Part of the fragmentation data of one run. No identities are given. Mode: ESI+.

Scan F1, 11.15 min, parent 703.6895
mz,intensity
104.1256,15
125.0378,19
166.1235,19
177.1395,15
184.1034,100
186.1177,14
209.1427,15
241.1891,15
268.3369,14
296.3398,15
308.3543,14
335.2923,15
562.6224,15
607.5010,14
663.5729,18
669.6161,15
701.6746,18
701.8190,14

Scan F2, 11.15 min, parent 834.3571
mz,intensity
184.1019,60
185.1062,22
223.0985,27
281.0973,21
299.1107,31
301.1074,24
355.1241,100
356.1328,34
357.1219,63
371.1624,49
372.1622,26
373.1502,27
429.1730,27
430.1617,21
445.1947,31
446.1919,23
522.6819,25
560.5870,23

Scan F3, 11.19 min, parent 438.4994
mz,intensity
133.0619,14
173.0736,12
179.1351,14
184.1096,13
219.0137,14
227.1961,15
230.1387,15
238.0090,14
256.2580,18
270.2769,24
270.3175,22
284.2981,19
287.7999,12
292.2480,13
323.6990,13
388.0239,13
388.3293,13
438.5038,100

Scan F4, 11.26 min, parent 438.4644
mz,intensity
146.0982,9
175.0290,8
184.2003,8
186.1696,9
186.1886,9
191.1109,8
214.2185,23
219.2333,9
242.2413,10
242.2787,8
256.2694,10
270.2755,8
284.2956,16
352.3910,9
365.2984,8
378.0126,9
420.4672,8
438.4664,100

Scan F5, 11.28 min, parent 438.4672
mz,intensity
88.0769,9
95.0871,7
97.0705,6
107.9709,6
123.0848,6
137.1348,8
186.1850,10
214.2121,8
215.2206,6
228.2382,7
242.2434,8
256.2537,6
271.2906,6
298.3036,6
368.3379,6
389.1363,6
422.3337,6
438.4703,100

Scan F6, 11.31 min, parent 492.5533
mz,intensity
97.1046,8
111.1149,9
124.0910,10
133.0945,9
149.0212,8
242.2422,8
242.2812,18
243.2966,8
244.8448,10
256.2737,8
269.3018,8
270.3145,12
275.2747,9
312.3855,9
478.5056,8
490.3655,10
490.5368,14
492.5518,100

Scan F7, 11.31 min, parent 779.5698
mz,intensity
112.0682,14
118.0882,15
125.1294,15
144.1170,17
161.1357,15
184.0728,20
231.1994,18
313.2645,14
361.2669,19
466.5379,18
467.5297,24
468.5609,14
482.5299,23
522.5848,16
526.4030,20
645.5416,18
646.5532,24
779.5714,100

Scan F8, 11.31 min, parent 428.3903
mz,intensity
123.1208,6
132.1035,6
160.0399,5
203.1370,5
206.0826,7
228.0788,5
268.3078,6
271.2036,6
301.1443,7
335.2494,5
364.8309,7
391.3570,5
395.1451,5
399.9963,6
419.7948,6
426.3816,5
426.4697,6
428.3933,100

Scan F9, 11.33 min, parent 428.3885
mz,intensity
93.0725,7
123.1203,5
137.1001,5
140.0859,5
186.0865,9
214.1578,6
244.1165,7
253.0385,6
282.3129,5
307.2272,5
316.3526,5
318.1583,6
319.3081,5
325.1778,7
329.2336,5
369.2965,5
426.2772,5
428.3864,100

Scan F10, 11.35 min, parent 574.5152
mz,intensity
125.1330,8
133.0914,11
149.1513,8
181.0581,8
186.1810,7
196.1622,7
205.1066,9
311.3036,10
333.1905,7
336.3474,7
365.1514,7
556.4139,7
571.4703,17
571.5375,7
571.5792,9
572.5200,9
572.5861,14
574.5170,100

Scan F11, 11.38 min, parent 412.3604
mz,intensity
76.0725,6
131.0523,10
135.0023,8
150.1345,6
159.1584,7
161.1356,9
181.1100,6
202.2257,9
204.1893,10
235.2460,10
240.1367,6
279.2895,7
321.9218,7
352.1741,6
360.6663,8
410.4350,8
410.4617,17
412.3563,100

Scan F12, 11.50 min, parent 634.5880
mz,intensity
97.0706,11
97.0880,11
107.0845,16
250.2422,25
252.2677,15
264.2686,100
265.2780,11
266.2915,11
282.2853,11
339.2835,24
495.4486,19
497.3948,11
552.5895,11
601.5201,25
632.4992,11
632.6020,18
632.6168,18
634.5858,29

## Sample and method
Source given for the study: Pseudomonas aeruginosa group
Instrument: maXis
Sample: material: sputum culture in artificial CF medium; health: cystic fibrosis; setting: pH 7.5
Data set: WinCF pH Experiments
